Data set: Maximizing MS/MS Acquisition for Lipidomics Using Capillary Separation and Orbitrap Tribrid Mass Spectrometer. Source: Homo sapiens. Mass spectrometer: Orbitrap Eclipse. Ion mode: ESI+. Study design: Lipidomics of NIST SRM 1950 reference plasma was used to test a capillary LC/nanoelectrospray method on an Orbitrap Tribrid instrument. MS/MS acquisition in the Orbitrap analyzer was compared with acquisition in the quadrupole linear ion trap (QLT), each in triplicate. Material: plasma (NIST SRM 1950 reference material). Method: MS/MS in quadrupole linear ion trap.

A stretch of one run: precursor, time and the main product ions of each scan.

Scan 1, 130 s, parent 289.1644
57.001 19.9
71.065 14.6
72.955 10.0
85.086 30.7
89.025 7.7
95.086 27.0
97.084 21.2
99.085 100.0
108.992 21.4
112.992 7.7
118.869 8.6
120.975 50.2
125.085 16.2
133.026 11.1
135.066 13.0
136.949 8.1
144.986 8.7
160.800 13.1
161.168 8.8
163.095 19.0
173.072 13.4
174.908 9.5
177.063 10.8
197.098 12.6
203.197 10.2
205.171 8.7
214.914 13.8
219.257 8.9
229.075 39.1
243.119 13.3
247.197 10.3
248.076 9.5
253.162 12.7
261.163 14.5
270.916 23.2
271.228 16.6

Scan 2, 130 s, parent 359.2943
54.913 7.3
72.999 4.2
91.005 4.3
99.052 100.0
100.020 46.3
177.120 4.6
238.136 9.2
269.070 7.8
270.088 16.8
341.171 7.2

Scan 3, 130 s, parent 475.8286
72.918 12.1
91.094 8.4
148.971 57.4
167.004 48.0
221.134 78.0
223.142 4.4
224.957 94.5
226.982 10.5
239.108 100.0
281.074 23.0
295.076 94.2
299.066 75.1
312.932 12.0
313.274 5.8
355.103 16.0
369.111 78.8

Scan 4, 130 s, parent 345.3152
66.995 15.2
68.988 12.7
85.962 16.3
88.959 10.0
97.052 22.3
98.932 10.7
100.870 10.0
111.107 9.6
112.988 26.8
133.114 13.0
135.099 12.9
149.120 11.7
157.084 12.1
163.172 25.1
173.166 11.9
177.216 10.3
179.937 7.9
183.008 10.0
189.190 11.4
194.080 8.2
204.062 48.2
221.810 57.2
222.163 100.0
225.181 10.1
226.122 9.7
226.959 16.0
243.205 44.7
255.107 11.1
256.933 16.9
264.157 8.6
273.046 9.6
275.139 8.9
283.014 8.8
309.054 12.8
327.148 30.4
328.100 21.7

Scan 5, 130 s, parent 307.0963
56.953 8.3
58.946 100.0
117.036 8.0
123.071 12.1
291.321 4.2

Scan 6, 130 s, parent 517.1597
73.044 21.5
89.038 4.9
147.065 5.8
149.055 5.7
166.903 17.2
221.073 76.0
222.880 5.5
225.039 100.0
226.966 9.2
235.164 4.9
239.093 94.4
241.251 6.3
244.801 4.2
284.898 12.9
285.287 6.7
294.886 14.8
295.813 4.9
299.812 5.8
313.067 8.5
319.873 4.4
331.198 5.5
341.178 11.7
341.969 4.9
355.132 20.1
376.125 5.3
413.209 4.7
417.889 5.5
427.726 9.9
432.476 5.7
449.229 10.3
450.845 4.7
452.988 4.9
453.336 4.3
463.306 6.4
473.203 10.1
499.035 9.1

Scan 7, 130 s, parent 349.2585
56.936 24.8
96.936 5.5
113.044 7.3
119.100 6.5
147.092 100.0
149.008 19.6
162.904 4.0
193.238 4.2
219.932 4.3
229.043 29.3
261.174 5.7
270.899 10.9
313.166 4.0

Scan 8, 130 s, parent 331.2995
54.894 9.8
56.962 7.6
72.989 5.5
80.926 4.2
83.007 5.3
95.059 6.8
97.099 5.5
99.010 100.0
107.942 39.0
117.109 6.0
123.006 4.6
148.953 14.4
153.932 4.8
175.058 4.5
176.865 5.6
177.169 4.6
201.087 7.2
203.144 4.5
215.180 4.2
228.919 11.5
252.800 4.6
270.790 8.8
271.205 7.0

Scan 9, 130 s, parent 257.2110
54.980 21.5
56.953 44.6
66.984 7.3
71.032 18.2
81.030 14.7
83.029 20.8
85.053 8.4
91.049 6.4
95.032 22.5
97.019 11.3
99.095 24.2
107.980 100.0
122.009 22.4
133.098 8.1
136.052 58.4
142.151 27.5
145.179 7.5
147.019 10.5
155.078 13.3
159.019 7.3
164.929 7.9
171.223 9.3
172.957 7.3
175.141 8.3
183.115 13.6
185.007 8.2
187.233 8.7
193.036 7.0
195.063 16.0
197.134 7.4
199.038 9.7
211.043 8.9
213.121 8.2
215.214 5.9
221.104 7.2
239.058 17.2

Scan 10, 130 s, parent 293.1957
59.064 12.5
70.902 20.6
81.938 7.8
83.072 15.8
83.877 7.6
99.096 8.5
101.020 88.1
101.951 21.0
106.076 10.1
113.018 12.3
115.055 20.0
123.120 17.8
135.020 11.3
137.011 9.0
157.015 47.0
158.943 27.3
161.060 77.6
162.947 8.1
164.089 31.0
167.845 17.0
170.007 8.3
171.037 100.0
179.083 9.1
182.030 9.2
193.002 14.1
202.899 21.7
208.795 9.1
210.133 10.3
221.002 43.7
223.925 8.3
229.805 9.0
238.069 19.6
253.053 7.7
266.025 7.1
276.287 25.9
277.083 8.7

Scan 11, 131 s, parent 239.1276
44.917 54.5
54.896 9.4
56.999 34.6
58.955 17.6
66.943 11.8
69.037 13.5
73.013 46.0
82.960 11.0
85.044 14.5
89.089 35.0
91.012 87.9
93.001 7.8
95.121 36.3
99.045 17.0
105.103 49.7
107.120 7.6
108.963 20.3
119.039 13.7
121.094 14.3
123.105 44.2
125.163 9.8
127.132 7.8
130.052 8.3
132.996 17.8
137.100 13.6
141.088 8.3
144.919 8.0
146.959 10.2
148.948 14.0
151.016 7.6
161.034 7.8
163.075 27.3
165.034 17.9
169.156 8.0
179.115 18.4
221.085 100.0

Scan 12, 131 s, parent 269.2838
57.018 7.2
80.988 4.2
99.111 100.0

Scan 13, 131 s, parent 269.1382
54.977 37.4
56.979 28.5
68.962 4.2
71.023 14.1
79.945 4.7
98.988 100.0
100.030 47.8
103.074 5.6
107.043 4.8
142.154 4.6
152.862 4.7
158.032 23.0
197.167 4.2

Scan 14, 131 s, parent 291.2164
56.991 88.0
58.991 49.6
66.980 6.4
68.947 12.4
70.984 13.8
81.016 7.7
89.007 13.4
95.127 11.0
99.057 29.7
100.060 13.6
105.029 36.2
107.135 6.1
114.900 8.7
121.061 100.0
126.939 5.5
133.125 11.4
136.870 5.9
161.038 6.8
189.062 5.5
191.094 8.2
197.110 24.2
199.167 7.9
212.975 12.8
215.191 13.1
219.001 13.9
228.854 9.8
230.893 6.0
233.292 7.0
233.776 5.5
235.153 6.6
237.894 7.2
245.252 14.2
247.098 7.2
263.198 7.8
272.927 19.5
273.326 13.3

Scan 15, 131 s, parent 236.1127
56.054 8.7
56.983 22.7
57.979 6.5
76.995 7.9
95.107 45.2
104.117 12.8
105.013 8.3
140.972 62.9
180.083 24.3
219.097 100.0

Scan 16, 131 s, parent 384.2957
58.017 25.1
72.066 16.0
85.987 22.8
100.006 18.8
102.956 21.2
121.058 26.2
123.005 18.0
127.005 42.9
141.115 39.3
143.062 15.3
151.031 28.9
161.156 54.3
163.183 32.1
175.057 100.0
197.219 19.3
199.035 22.9
216.984 25.1
221.045 17.8
227.065 30.5
232.284 23.2
238.170 18.7
242.106 18.1
243.087 47.4
263.082 43.8
265.200 16.3
282.170 19.1
284.720 25.3
297.863 16.9
306.224 29.1
308.265 22.5
321.245 18.0
327.820 17.2
337.300 19.5
343.244 21.5
350.960 14.6
367.269 19.7

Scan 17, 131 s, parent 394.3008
83.112 37.4
85.070 92.4
86.048 52.2
87.040 24.2
88.072 36.0
113.058 66.8
133.008 25.8
140.082 23.6
142.015 61.5
145.085 42.9
150.015 43.9
151.049 100.0
152.984 34.4
159.187 30.4
172.140 26.1
174.985 37.7
211.199 27.2
225.042 65.6
229.102 61.3
233.750 42.0
235.158 34.5
247.255 23.0
252.850 25.1
265.867 36.7
284.865 32.8
300.246 41.3
307.911 70.5
309.065 45.6
318.366 65.3
321.859 49.4
322.992 46.3
323.358 32.7
335.991 96.7
341.243 31.9
348.031 53.7
358.164 49.6

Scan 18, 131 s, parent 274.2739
54.917 24.3
56.942 53.6
69.061 44.9
70.929 29.4
80.930 67.1
83.009 72.8
85.036 26.6
86.037 31.7
88.026 37.5
96.075 23.3
98.993 97.6
108.085 54.3
115.067 24.2
118.838 24.8
120.946 27.1
123.121 32.0
124.935 47.1
126.940 41.4
136.091 52.0
141.096 31.2
149.011 39.3
150.947 71.4
159.103 69.2
200.052 29.7
201.081 23.3
201.842 94.1
203.256 30.4
203.901 24.9
210.891 37.6
220.036 54.1
226.110 44.1
228.164 27.8
239.107 73.5
256.208 100.0
257.153 23.2
259.064 64.4

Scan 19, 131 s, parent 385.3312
72.967 13.9
90.986 15.6
99.015 37.1
149.004 17.9
160.018 10.6
167.017 16.8
221.095 39.2
225.057 100.0
226.991 15.8
238.982 47.2
244.063 6.6
295.102 11.8
299.065 21.8

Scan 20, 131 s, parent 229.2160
54.976 8.0
69.056 13.9
95.027 5.1
100.033 100.0
108.056 38.7
114.068 13.0
115.060 9.7
151.017 4.1

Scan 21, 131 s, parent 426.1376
56.949 9.3
71.053 14.1
121.094 10.3
139.111 27.2
185.127 23.3
203.085 100.0

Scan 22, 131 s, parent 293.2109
56.889 6.4
59.033 12.6
95.066 11.8
101.024 100.0
111.086 4.5
123.058 15.0
125.001 4.3
135.139 5.1
137.090 4.3
146.928 5.8
148.911 13.7
163.167 4.5
176.949 4.7
205.129 4.2
233.129 4.8
257.301 7.2
275.260 6.6

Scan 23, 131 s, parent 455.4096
69.986 13.1
96.970 13.6
128.900 27.0
148.979 31.7
153.121 16.9
167.122 25.8
171.131 12.7
183.955 14.3
185.005 15.5
194.937 26.2
212.983 14.8
213.849 12.2
225.103 16.7
226.981 23.1
230.966 100.0
239.082 34.6
240.877 12.4
250.825 23.1
251.211 12.4
255.264 21.0
291.086 13.2
296.827 12.8
314.753 13.6
315.379 33.0
329.316 20.3
337.127 10.7
342.889 22.9
354.931 18.2
367.230 14.2
383.329 22.6
392.022 10.8
392.988 18.2
401.093 10.3
419.079 18.9
437.740 13.8
446.886 31.3

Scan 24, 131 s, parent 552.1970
73.006 15.0
91.042 8.5
149.084 30.6
151.105 11.0
167.029 20.2
169.038 11.9
221.158 76.4
221.976 31.6
223.014 61.6
224.985 50.8
225.979 16.7
226.990 40.3
239.081 100.0
240.036 54.2
240.956 65.0
282.936 6.4
285.083 4.9
295.122 36.5
296.090 14.4
297.085 38.1
299.092 28.7
299.939 10.8
301.080 36.8
312.962 7.2
313.949 4.4
315.029 4.3
355.043 20.7
357.102 4.4
369.172 20.2
370.230 14.1
371.039 32.2
371.442 11.0

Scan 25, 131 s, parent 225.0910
55.004 100.0
73.015 19.3
83.047 47.4
209.047 7.3

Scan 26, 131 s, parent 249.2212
54.987 14.9
56.975 44.9
58.962 36.8
68.952 9.1
81.041 21.8
82.990 7.9
85.968 9.1
91.016 7.7
93.000 12.0
95.013 24.8
105.001 19.7
107.102 12.8
108.991 13.1
115.135 13.7
117.121 10.4
118.031 62.3
119.142 11.5
123.020 19.6
133.044 23.3
135.035 12.9
137.036 20.4
145.020 8.7
149.027 17.6
151.125 9.6
157.011 9.1
161.069 100.0
171.009 8.1
173.039 7.4
175.086 10.0
178.963 8.5
189.121 13.6
193.165 97.0
203.063 7.2
207.013 8.7
216.161 10.8
231.090 22.1

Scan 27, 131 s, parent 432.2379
57.013 22.5
71.093 34.8
72.974 4.5
74.966 5.1
85.095 26.1
98.930 100.0
110.878 6.3
119.004 30.0
120.072 8.1
133.044 12.1
134.974 14.5
135.858 4.3
148.815 31.7
149.187 12.8
151.175 7.3
162.192 5.7
192.917 5.0
208.837 12.1
210.156 5.7
210.943 15.3
212.789 5.7
224.207 5.5
291.959 5.3
309.039 7.2
315.066 6.1
320.756 5.4
353.290 4.6
362.905 5.4
374.882 4.2
375.852 4.1
377.163 7.8
415.138 24.2

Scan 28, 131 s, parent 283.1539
54.931 11.1
88.022 34.1
142.132 100.0

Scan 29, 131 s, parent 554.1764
73.019 22.6
149.090 45.5
166.911 36.7
168.089 22.8
168.857 11.2
169.201 11.6
221.129 23.0
223.056 91.7
223.953 12.7
224.940 41.6
226.153 50.3
227.086 39.9
239.115 16.1
240.087 43.4
240.806 17.1
241.123 100.0
242.200 22.3
243.020 36.5
267.256 14.0
281.159 17.9
285.034 19.9
287.043 15.6
296.080 23.3
297.056 61.8
298.962 14.9
302.013 18.7
303.112 12.6
322.931 13.2
355.075 43.6
356.855 12.3
371.146 43.1
372.345 13.2
373.138 41.4
413.083 12.8
447.183 19.7
504.060 14.7

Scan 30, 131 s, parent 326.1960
56.924 24.9
58.903 100.0
71.072 10.5
84.043 8.6
85.044 20.0
86.104 11.0
88.944 10.9
91.010 6.6
95.003 4.9
96.940 4.8
101.006 7.0
115.042 9.0
117.009 11.1
121.044 43.2
122.981 12.2
156.869 6.5
161.089 12.3
165.099 14.0
175.053 8.8
182.966 38.4
193.122 7.2
194.948 5.5
207.187 6.4
210.137 6.2
216.843 4.8
229.009 5.7
233.107 8.1
233.977 7.5
242.051 9.6
245.133 6.9
252.889 7.8
281.127 6.5
291.117 11.3
293.137 16.0
308.175 6.1
308.899 7.0
